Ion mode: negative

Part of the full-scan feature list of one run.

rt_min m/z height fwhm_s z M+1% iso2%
4.90 807.289 3.2e1 3 - - -
4.90 1076.114 2.8e1 3 - - -
4.90 1041.168 2.5e1 6 - - -
4.90 1128.050 2.2e1 3 - - -
4.90 1042.121 1.9e1 5 - - -
4.90 1129.039 1.6e1 4 - - -
4.90 1110.080 1.6e1 4 - - -
4.90 533.151 1.6e1 3 - - -
4.90 806.002 1.5e1 5 - - -
4.90 1464.129 1.1e1 4 - - -
4.91 166.059 3.7e1 5 - - -
4.91 747.037 3.1e1 4 - - -
4.91 780.037 2.6e1 4 - - -
4.91 351.011 2.4e1 4 - - -
4.91 1097.105 2.3e1 4 - - -
4.91 206.092 1.7e1 4 - - -
4.91 579.127 1.6e1 4 - - -
4.91 396.985 1.2e1 5 - - -
4.92 696.135 2.1e1 4 - - -
4.92 1125.049 1.9e1 4 - - -
4.92 549.109 1.4e1 5 - - -
4.93 761.051 1.2e1 3 - - -
4.93 595.103 1.0e1 8 - - -
4.94 485.983 2.0e1 6 - - -
4.94 537.320 1.8e1 4 - - -
4.95 307.165 1.6e1 2 - - -
4.95 153.053 9.5e0 2 - - -
4.96 446.112 1.7e1 5 - - -
4.96 854.123 9.1e0 3 - - -
4.96 466.933 1.7e1 7 - - -
4.97 763.264 1.9e1 5 - - -
4.97 617.026 1.8e1 5 - - -
4.97 715.074 1.5e1 5 - - -
4.97 959.341 9.1e0 5 - - -
4.97 763.036 6.1e0 4 - - -
4.98 699.113 3.1e1 4 - - -
4.98 741.052 2.4e1 4 - - -
4.98 342.108 2.2e1 9 - - -
4.98 785.963 2.0e1 5 - - -
4.98 116.007 1.4e1 4 - - -
